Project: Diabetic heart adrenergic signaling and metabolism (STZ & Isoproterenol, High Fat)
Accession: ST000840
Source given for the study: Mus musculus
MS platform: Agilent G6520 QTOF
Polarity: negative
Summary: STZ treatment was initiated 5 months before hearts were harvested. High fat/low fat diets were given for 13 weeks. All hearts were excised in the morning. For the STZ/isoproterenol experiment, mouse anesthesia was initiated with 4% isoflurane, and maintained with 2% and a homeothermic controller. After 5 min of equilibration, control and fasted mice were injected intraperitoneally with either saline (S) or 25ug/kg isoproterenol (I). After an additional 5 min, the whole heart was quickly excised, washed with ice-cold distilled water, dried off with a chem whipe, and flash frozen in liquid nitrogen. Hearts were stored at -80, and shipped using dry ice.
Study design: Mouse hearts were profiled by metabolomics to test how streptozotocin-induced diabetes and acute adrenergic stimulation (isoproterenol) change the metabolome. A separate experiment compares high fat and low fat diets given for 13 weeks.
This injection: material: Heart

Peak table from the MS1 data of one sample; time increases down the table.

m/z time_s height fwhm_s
615.273 128 1.0e3 7
263.007 128 1.0e3 6
539.244 128 8.9e2 11
168.964 128 8.8e2 16
871.628 128 7.8e2 23
908.685 128 7.5e2 9
629.294 128 6.1e2 5
960.714 129 1.3e3 6
455.196 129 8.6e2 10
407.184 129 8.5e2 7
942.205 129 6.7e2 4
743.620 130 1.1e3 14
812.661 130 7.5e2 5
647.282 130 6.8e2 8
749.589 131 1.4e3 12
696.640 131 1.1e3 15
737.558 131 1.0e3 13
483.200 131 9.9e2 6
691.305 131 9.0e2 10
768.566 131 6.0e2 9
827.581 132 9.9e2 13
826.606 132 7.1e2 7
355.149 132 7.1e2 5
863.942 132 6.5e2 16
745.618 132 6.0e2 12
738.647 133 1.2e3 14
687.598 133 1.1e3 14
381.260 133 1.1e3 13
249.038 133 1.0e3 13
747.370 133 9.7e2 15
771.645 133 8.4e2 12
821.639 133 8.3e2 13
643.565 133 8.0e2 15
744.625 133 7.5e2 13
829.285 133 6.4e2 9
447.198 133 5.9e2 8
697.628 133 5.8e2 7
422.298 134 1.2e3 15
517.194 134 1.2e3 9
357.136 134 1.1e3 14
421.298 134 1.0e3 14
765.933 134 7.9e2 11
750.593 134 7.8e2 10
372.305 134 6.0e2 10
757.543 134 5.8e2 10
698.627 135 8.4e2 11
299.044 135 8.1e2 7
756.562 135 7.9e2 9
750.582 135 7.8e2 13
809.379 135 7.6e2 9
801.399 135 7.5e2 12
767.570 135 7.4e2 12
130.944 135 6.9e2 8
795.662 135 6.6e2 10
371.139 136 1.2e3 13
769.637 136 1.1e3 12
742.609 136 1.1e3 14
516.163 136 8.0e2 8
509.356 136 7.7e2 4
631.508 136 7.5e2 11
740.335 136 6.2e2 11
115.921 136 5.8e2 10
615.897 137 1.0e3 16
695.175 137 7.1e2 7
691.562 137 6.2e2 11
137.891 137 6.2e2 14
745.926 138 1.1e3 17
499.215 138 9.1e2 8
824.980 138 9.0e2 21
369.137 138 9.0e2 16
1135.995 138 8.9e2 16
128.035 138 7.2e2 17
741.607 139 1.4e3 14
670.622 139 1.0e3 14
698.635 139 9.5e2 12
439.287 139 9.4e2 13
824.990 139 7.7e2 11
397.102 139 7.6e2 7
869.991 139 5.8e2 9
1023.978 140 1.2e3 13
859.931 140 9.8e2 16
132.907 140 9.2e2 5
749.358 140 9.0e2 12
101.934 140 7.6e2 10
603.273 140 7.3e2 15
705.321 141 1.4e3 4
429.185 141 1.3e3 26
877.948 141 1.3e3 17
545.239 141 1.2e3 22
547.248 141 1.2e3 14
747.360 141 1.1e3 6
114.935 141 1.1e3 8
503.101 141 1.1e3 8
693.309 141 9.8e2 7
807.374 141 9.0e2 6
631.990 141 8.5e2 16
811.377 141 6.5e2 6
452.276 141 6.1e2 9
739.327 142 1.4e3 4
447.190 142 1.3e3 15
677.306 142 1.2e3 6
357.129 142 1.2e3 15
763.353 142 1.2e3 5
689.329 142 1.2e3 8
767.343 142 1.1e3 5
823.388 142 1.1e3 6
601.280 142 1.0e3 6
751.342 142 1.0e3 6
481.221 142 1.0e3 6
769.355 142 9.1e2 4
783.371 142 8.8e2 6
613.293 142 8.5e2 4
719.337 142 7.4e2 6
879.424 142 7.1e2 4
717.340 142 6.6e2 7
259.921 143 1.2e3 3
481.212 143 1.0e3 14
113.061 143 1.0e3 8
417.323 144 1.1e3 9
359.118 144 1.0e3 6
281.250 145 6.8e2 18
146.028 146 1.2e3 13
581.962 146 8.0e2 16
749.508 146 6.4e2 12
647.464 147 1.1e3 14
212.079 149 6.7e2 7
180.994 149 5.7e2 7
160.842 152 6.3e2 19
794.949 153 1.3e3 17
744.951 153 6.8e2 23
844.952 154 1.0e3 18
227.200 154 6.9e2 23
780.946 154 6.1e2 9
828.993 154 6.0e2 14
630.962 154 5.7e2 7
694.960 155 7.1e2 12
894.944 155 6.6e2 21
158.058 156 1.4e3 11
111.001 156 7.1e2 43
494.967 156 5.7e2 14
430.974 157 9.6e2 17
126.031 157 6.5e2 11
230.986 158 7.0e2 16
480.970 158 6.8e2 14
414.109 158 6.4e2 16
530.968 158 6.1e2 12
380.980 160 8.9e2 13
233.000 160 7.1e2 14
745.933 160 6.3e2 24
208.933 161 9.1e2 15
122.969 161 7.1e2 30
380.975 162 9.3e2 15
389.311 162 7.3e2 9
256.091 163 1.2e3 17
287.056 163 1.1e3 22
325.030 166 9.4e2 18
171.138 166 6.0e2 25
330.980 167 8.5e2 35
367.247 168 9.9e2 9
196.905 168 5.8e2 8
230.988 169 1.1e3 12
249.035 169 6.3e2 14
157.123 170 1.2e3 48
332.915 170 5.8e2 20
176.983 171 6.3e2 65
199.806 172 9.6e2 26
280.982 172 7.5e2 38
242.176 172 6.4e2 22
316.882 172 6.2e2 32
330.972 173 5.8e2 8
330.917 175 1.0e3 12
336.896 176 6.2e2 21
314.907 176 5.8e2 22
198.956 177 9.5e2 18
230.986 177 9.1e2 18
599.234 177 8.6e2 75
180.990 178 7.3e2 35
325.183 178 6.6e2 33
710.950 178 6.1e2 49
479.185 179 1.1e3 10
275.107 179 1.1e3 28
473.281 180 1.3e3 9
257.924 180 1.0e3 26
330.922 180 9.2e2 6
195.906 180 8.8e2 34
134.972 180 6.4e2 13
352.219 181 6.3e2 8
233.003 182 1.1e3 31
311.170 182 6.5e2 10
130.993 182 9.6e2 32
430.975 182 8.1e2 14
380.972 182 7.6e2 7
464.272 183 1.2e3 6
483.301 183 1.0e3 11
177.042 183 7.9e2 33
368.980 183 7.8e2 4
210.929 183 7.4e2 7
312.913 184 8.4e2 7
241.215 184 5.9e2 23
513.308 185 8.6e2 9
